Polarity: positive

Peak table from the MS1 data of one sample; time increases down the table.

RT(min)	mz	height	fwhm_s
2.23	430.228	6.4e3	2
2.23	376.195	6.0e3	2
2.23	185.164	5.0e3	3
2.23	261.782	4.2e3	2
2.23	213.161	1.0e4	3
2.23	388.153	5.0e3	2
2.23	472.754	4.5e3	3
2.24	419.212	6.9e3	2
2.24	617.309	5.8e3	2
2.24	485.357	4.9e3	2
2.24	472.762	4.1e3	2
2.24	404.548	2.3e4	2
2.24	417.197	2.2e4	1
2.24	398.544	9.1e3	2
2.24	625.291	6.6e3	2
2.24	429.847	6.0e3	3
2.24	445.141	4.7e3	2
2.24	531.238	4.6e3	2
2.25	424.696	1.6e4	2
2.25	599.761	5.1e3	2
2.26	586.337	1.7e4	2
2.26	466.215	9.5e3	2
2.26	480.260	8.6e3	2
2.26	303.160	5.6e3	1
2.26	536.801	5.3e3	2
2.26	403.878	8.1e3	2
2.27	229.155	1.6e4	2
2.27	255.945	1.0e4	18
2.27	368.216	9.2e3	2
2.27	367.619	4.4e3	2
2.27	476.760	1.4e4	2
2.27	318.176	1.1e4	3
2.27	414.167	5.4e3	2
2.27	257.975	5.4e3	23
2.28	142.976	2.5e4	24
2.28	290.171	8.9e3	2
2.28	159.076	4.8e3	2
2.29	340.685	8.9e3	4
2.29	273.951	7.2e3	5
2.29	389.200	5.9e3	2
2.29	557.782	4.1e3	2
2.29	366.189	7.7e3	2
2.29	427.902	7.0e3	2
2.30	371.120	2.9e4	2
2.30	239.149	1.4e4	2
2.30	392.705	6.3e3	2
2.30	544.062	5.1e3	2
2.30	561.814	4.3e3	2
2.30	439.225	1.7e4	2
2.30	298.097	1.5e4	5
2.30	136.062	6.0e3	5
2.30	394.946	4.9e3	2
2.30	163.537	4.8e3	2
2.30	392.956	4.7e3	2
2.30	588.816	4.4e3	2
2.30	126.995	4.3e3	6
2.30	571.308	4.2e3	2
2.31	375.185	2.8e4	3
2.31	390.489	6.8e3	2
2.31	207.072	6.0e3	2
2.31	441.206	4.4e3	3
2.31	230.141	4.3e3	4
2.31	585.229	4.3e3	2
2.31	571.059	4.2e3	2
2.31	218.977	4.0e3	2
2.31	566.257	2.6e4	2
2.31	375.189	2.5e4	3
2.31	641.838	1.3e4	2
2.31	428.229	1.3e4	2
2.31	569.318	1.1e4	2
2.31	569.069	1.0e4	2
2.31	551.309	6.2e3	2
2.31	519.784	5.7e3	2
2.31	356.192	5.6e3	2
2.31	441.212	5.1e3	2
2.32	346.859	1.8e4	2
2.32	490.249	9.5e3	2
2.32	551.557	8.1e3	2
2.32	597.314	5.4e3	2
2.32	334.140	5.3e3	2
2.32	758.414	4.0e3	2
2.32	537.788	1.7e4	2
2.32	348.176	1.4e4	2
2.32	346.224	9.6e3	2
2.32	547.215	8.8e3	2
2.32	200.603	7.3e3	2
2.32	293.087	7.0e3	2
2.32	423.257	5.6e3	2
2.32	615.125	4.4e3	2
2.32	400.196	4.4e3	3
2.33	395.197	4.0e3	3
2.33	142.065	2.9e4	2
2.33	289.049	2.8e4	2
2.33	130.064	2.7e4	2
2.33	243.044	1.5e4	3
2.33	447.133	1.5e4	2
2.33	160.076	1.3e4	2
2.33	306.040	1.2e4	2
2.33	373.000	8.3e3	1
2.33	91.054	8.1e3	2
2.33	243.685	6.3e3	2
2.33	302.079	5.4e3	3
2.33	273.071	5.1e3	2
2.33	615.321	4.3e3	3
2.33	435.238	4.2e3	3
2.34	622.324	8.9e3	2
2.34	284.068	8.0e3	3
2.34	622.076	7.1e3	3
2.34	341.011	6.1e3	2
2.34	178.135	5.2e3	2
2.34	498.065	5.0e3	3
2.34	498.264	4.7e3	2
2.34	497.864	4.1e3	3
2.35	590.058	1.6e4	2
2.35	261.143	1.0e4	2
2.35	279.092	7.4e3	10
2.35	590.316	2.7e4	2
2.35	472.253	8.0e3	3
2.35	590.815	7.7e3	3
2.35	472.655	7.2e3	2
2.35	599.801	5.8e3	2
2.35	439.242	5.4e3	2
2.35	588.300	5.2e3	2
2.35	588.130	4.6e3	2
2.35	705.752	4.4e3	2
2.35	547.640	4.0e3	2
2.36	708.357	2.8e4	2
2.36	566.893	2.0e4	3
2.36	708.105	1.8e4	2
2.36	567.089	1.7e4	2
2.36	566.689	1.6e4	2
2.36	805.332	1.1e4	2
2.36	567.286	1.1e4	3
2.36	472.450	1.0e4	3
2.36	574.479	8.5e3	2
2.36	574.683	7.5e3	2
2.36	717.844	6.9e3	2
2.36	574.281	6.5e3	2
2.36	594.807	6.3e3	2
2.36	529.275	5.9e3	2
2.36	529.026	4.8e3	2
2.36	717.591	4.8e3	2
2.36	639.830	4.2e3	2
2.36	480.249	4.1e3	3
2.36	599.549	4.1e3	2
2.36	350.177	4.0e3	2
2.37	422.145	1.4e4	2
2.37	805.339	9.9e3	3
2.37	512.276	5.1e3	3
2.37	640.089	4.7e3	2
2.37	386.630	1.5e4	2
2.37	734.300	1.5e4	2
2.37	335.858	5.3e3	2
2.38	577.260	8.0e3	2
2.38	441.330	6.5e3	2
2.38	316.144	6.0e3	2
2.38	236.999	4.6e3	8
2.38	718.371	4.3e3	2
2.38	257.979	4.3e3	4
2.38	114.091	1.8e4	2
2.39	350.600	1.7e4	2
2.39	662.246	7.7e3	1
2.39	232.927	5.4e3	8
2.39	682.370	6.7e3	2
2.39	460.275	5.5e3	2
2.39	281.113	4.7e3	3
2.39	690.276	4.3e3	2
2.40	312.781	2.4e4	2
2.40	692.046	1.3e4	2
2.40	598.224	8.8e3	2
2.40	460.682	6.9e3	3
2.40	438.259	6.5e3	2
2.40	448.259	5.9e3	3
2.40	898.369	5.6e3	2
2.40	873.508	5.0e3	2
2.40	325.427	4.6e3	2
2.40	487.635	4.6e3	2
2.40	313.443	4.2e3	2
2.40	304.492	4.1e3	2
2.40	469.163	7.5e3	3
2.40	459.244	7.4e3	3
2.40	573.305	6.0e3	2
2.40	126.990	4.5e3	2
2.40	521.282	4.1e3	4
2.40	448.751	4.0e3	2
2.41	472.925	6.2e3	3
2.41	488.731	5.8e3	2
2.41	597.316	4.9e3	3
2.41	321.624	1.7e4	2
2.41	604.292	1.5e4	2
2.41	360.682	9.9e3	2
2.41	596.317	9.5e3	3
2.41	360.932	7.7e3	2
2.41	480.572	7.2e3	2
2.41	348.666	4.3e3	2
2.42	329.692	2.1e4	2
2.42	437.569	1.8e4	2
2.42	655.849	1.4e4	2
2.42	663.331	1.2e4	2
2.42	341.658	1.2e4	2
